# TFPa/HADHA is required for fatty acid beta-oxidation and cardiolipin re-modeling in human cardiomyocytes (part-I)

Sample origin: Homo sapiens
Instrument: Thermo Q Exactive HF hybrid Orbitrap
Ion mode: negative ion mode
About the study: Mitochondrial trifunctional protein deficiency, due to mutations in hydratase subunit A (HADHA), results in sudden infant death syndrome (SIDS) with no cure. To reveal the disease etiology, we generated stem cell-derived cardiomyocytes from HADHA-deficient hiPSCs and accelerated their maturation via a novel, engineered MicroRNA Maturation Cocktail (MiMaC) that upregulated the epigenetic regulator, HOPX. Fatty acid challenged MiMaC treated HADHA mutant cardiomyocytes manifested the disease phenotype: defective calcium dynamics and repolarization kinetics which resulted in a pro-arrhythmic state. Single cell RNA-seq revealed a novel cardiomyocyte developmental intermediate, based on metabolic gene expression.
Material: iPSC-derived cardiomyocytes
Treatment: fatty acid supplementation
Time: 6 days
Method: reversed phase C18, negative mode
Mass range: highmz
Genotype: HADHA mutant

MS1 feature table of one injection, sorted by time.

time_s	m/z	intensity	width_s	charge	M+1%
287	1777.5118	2.2e4	2	-	-
287	1651.0835	1.4e5	3	1	98
287	1687.0995	8.9e4	2	-	-
287	1494.0496	8.8e4	4	-	-
287	1510.1007	8.0e4	3	-	-
287	1824.1326	4.7e4	2	-	-
287	1881.1222	4.0e4	3	-	-
287	1659.0918	3.7e4	3	-	-
287	1776.4265	3.7e4	2	1	110
287	1658.0650	3.6e4	3	-	-
287	1829.1686	3.0e4	2	-	-
287	1745.1611	2.7e4	2	-	-
287	1874.1026	2.5e4	2	1	99
287	1991.3413	2.5e4	3	1	86
287	1560.0374	2.3e4	2	-	-
288	1634.0736	2.0e4	2	-	-
288	1777.3697	3.3e4	2	1	60
288	1589.0658	4.6e4	2	1	118
288	1774.1195	3.3e4	3	-	-
288	1657.0761	2.4e4	3	-	-
288	1470.0487	1.8e4	2	-	-
288	1635.0810	1.2e5	3	1	115
288	1631.0460	9.7e4	2	1	107
288	1495.0536	8.7e4	4	-	-
288	1601.0616	3.9e4	2	1	87
288	1534.0342	3.6e4	2	1	102
288	1444.0300	3.1e4	5	1	80
288	1599.1435	1.7e4	2	-	-
289	1592.1562	6.7e4	1	1	83
289	1441.9996	4.2e4	3	-	-
289	1751.1285	1.3e5	2	1	108
289	1640.1086	5.0e4	6	-	-
289	1737.1163	3.2e4	2	1	100
289	1695.1427	1.1e5	5	1	110
289	1455.0467	9.6e4	5	-	-
289	1548.0755	5.9e4	2	-	-
289	1443.0038	4.4e4	3	-	-
289	1550.0832	3.3e4	3	1	63
289	1457.0486	2.8e4	5	-	-
289	1425.0811	2.6e4	2	1	71
289	1254.7653	2.4e4	3	1	88
289	1479.9731	1.9e4	7	-	-
289	1767.1067	1.7e4	3	1	70
290	1655.1302	6.0e4	8	-	-
290	1531.1449	3.9e4	2	-	-
290	1429.0237	1.8e4	2	1	65
290	1477.0251	1.9e4	3	-	-
290	1545.1663	1.4e5	3	1	101
290	1704.1386	1.3e5	4	1	100
290	1691.1280	9.9e4	3	1	60
290	1456.0476	6.8e4	5	-	-
290	1532.1532	4.6e4	2	1	49
290	1495.1440	3.1e4	4	1	93
290	1227.7491	2.3e4	2	-	-
290	1394.9839	2.2e4	3	1	93
290	1622.3883	2.0e4	3	2	118
290	1633.1596	1.9e4	3	-	-
291	1612.1402	6.3e4	2	-	-
291	1981.8975	5.6e4	3	2	199
291	1468.0162	3.5e4	3	1	97
291	1621.8832	2.3e4	2	1	102
291	1543.1522	2.2e4	4	-	-
291	1968.8899	2.3e4	2	2	222
291	1591.6235	1.9e4	2	1	68
291	1983.9033	1.1e5	3	-	-
291	1969.8942	7.3e4	3	2	159
291	1944.8903	6.8e4	3	1	87
291	1956.8904	5.9e4	3	2	202
291	1562.1171	2.9e4	4	-	-
291	1919.3850	2.3e4	3	2	122
292	1945.3897	7.0e4	4	-	-
292	1984.4080	5.9e4	6	-	-
292	1540.1458	3.4e4	2	1	86
292	1637.1468	5.0e4	3	1	31
292	1717.1421	3.5e4	2	-	-
293	1494.0299	7.9e4	3	1	99
293	1537.0356	2.7e4	2	-	-
293	1510.1003	5.9e4	3	1	39
293	1716.1397	3.4e4	3	-	-
293	1470.0505	2.6e4	2	1	77
293	1718.1355	1.9e4	3	-	-
293	1446.0755	1.1e5	3	1	89
293	1545.0849	1.0e5	3	-	-
293	1525.1082	7.3e4	3	1	41
293	1652.1415	5.1e4	2	-	-
293	1592.0923	4.9e4	4	1	82
293	1728.1343	3.6e4	3	1	80
293	1753.1421	2.6e4	2	1	88
293	1490.1221	2.0e4	2	1	77
293	1590.0847	1.8e4	3	-	-
294	1587.1127	7.2e4	3	-	-
294	1680.1361	6.0e4	3	1	99
294	1666.1238	5.6e4	2	1	96
294	1653.1120	3.7e4	3	-	-
294	1703.1297	3.6e4	3	-	-
294	1679.1258	3.4e4	4	-	-
294	1742.1555	2.5e4	2	1	93
294	1420.9885	2.5e4	3	1	94
294	1997.9143	1.7e4	4	-	-
294	1538.0391	1.7e4	2	-	-
294	1997.4179	2.3e4	4	1	60
294	1420.0514	1.9e4	4	-	-
294	1616.0941	3.2e4	4	1	110
294	1756.1712	2.6e4	2	1	100
294	1566.1532	1.8e4	2	1	86
294	1971.9057	6.4e4	4	1	52
294	1972.4105	5.3e4	3	1	38
294	1603.1041	4.4e4	5	-	-
294	1698.1603	1.9e4	3	-	-
294	1516.1462	1.8e4	2	1	95
295	1693.1449	5.9e4	3	1	60
295	1630.1218	5.0e4	2	1	82
295	1700.1888	2.0e4	3	1	120
295	1707.1592	6.7e4	3	1	65
295	1984.9154	5.8e4	2	1	62
295	1985.4160	4.6e4	2	1	36
295	1908.3869	2.8e4	3	-	-
295	1583.1727	2.7e4	2	-	-
295	1607.1431	1.8e4	2	-	-
295	1656.1410	1.0e5	4	1	99
295	1946.3960	6.5e4	5	2	132
295	1920.8894	3.8e4	5	2	221
295	1959.9086	1.4e5	2	1	53
295	1959.4058	1.2e5	2	1	97
295	1642.1149	7.5e4	10	1	98
295	1431.0432	3.5e4	5	1	94
296	1618.0996	4.9e4	9	-	-
296	1519.1523	2.7e4	3	-	-
296	1895.8808	2.6e4	2	2	189
296	1908.8892	1.2e5	3	2	298
296	1933.8972	1.2e5	2	2	210
296	1533.1635	7.8e4	3	-	-
296	1652.1782	6.1e4	7	-	-
296	1889.4033	4.4e4	2	1	42
296	1889.9079	3.7e4	2	-	-
296	1659.1447	3.4e4	4	-	-
296	1555.6197	2.5e4	2	-	-
296	1574.3799	2.1e4	2	1	84
296	1530.6101	2.0e4	2	1	56
296	1888.4010	1.7e4	2	-	-
297	1534.1599	6.4e4	2	-	-
297	1285.0303	9.9e4	3	1	107
297	1506.1248	5.1e4	2	-	-
297	1614.1076	2.4e4	1	-	-
297	1546.3399	2.0e4	2	-	-
298	1589.0927	1.3e5	3	1	90
298	1399.9398	4.5e4	3	2	216
298	1923.3983	3.5e4	4	1	51
298	1476.0401	3.4e4	3	1	48
298	1466.1160	2.2e4	2	1	138
298	1778.7206	2.2e4	2	2	224
298	1628.1038	5.2e4	2	1	113
298	1923.9031	3.1e4	3	-	-
298	1450.0264	5.7e4	4	-	-
298	1248.8014	1.9e4	4	-	-
298	1478.0261	8.8e4	3	1	83
298	1500.2993	7.5e4	3	1	92
298	1474.0359	6.9e4	4	1	81
298	1299.7773	6.7e4	3	1	54
298	1499.8480	6.1e4	4	1	90
298	1640.1249	4.9e4	3	1	93
298	1397.0766	3.4e4	4	-	-
298	1501.3644	2.6e4	2	-	-
298	1364.9408	2.6e4	4	-	-
298	1468.1166	2.5e4	3	1	92
298	1398.0012	2.2e4	4	1	131
299	1805.2274	2.0e4	3	-	-
299	1792.7335	1.7e4	2	-	-
299	1993.2740	1.7e4	2	1	89
299	1451.0332	4.7e4	4	1	72
299	1247.7982	3.3e4	3	-	-
299	1679.1249	2.5e4	4	1	100
299	1561.0631	6.1e4	2	1	139
299	1396.0719	3.7e4	4	-	-
299	1362.9363	3.6e4	5	1	117
299	1412.9502	2.9e4	2	2	143
299	1668.1408	2.6e4	2	1	110
299	1973.9141	1.7e4	2	-	-
299	1320.8880	1.7e4	2	-	-
300	1565.0977	1.4e5	4	1	82
300	1520.0887	1.4e5	4	1	83
300	1481.0794	8.9e4	2	1	76
300	1603.1522	8.2e4	3	-	-
300	1616.1032	8.1e4	4	-	-
300	1948.9133	5.0e4	2	1	53
300	1948.4183	5.0e4	3	1	65
300	1466.0422	3.6e4	5	-	-
300	1676.1801	3.4e4	3	1	68
300	1458.0573	3.1e4	3	1	50
300	1670.0898	2.6e4	2	1	92
300	1675.1631	2.0e4	2	-	-
300	1960.4092	2.0e4	2	-	-
300	1273.8737	1.8e4	3	1	79
300	1961.4215	5.4e4	2	1	101
300	1961.9228	5.3e4	2	1	62
300	1708.1729	4.0e4	3	1	101
300	1683.1619	2.4e4	3	1	78
300	1694.1580	4.3e4	3	1	97
301	1559.1233	1.0e5	3	-	-
301	1562.1431	6.0e4	2	1	67
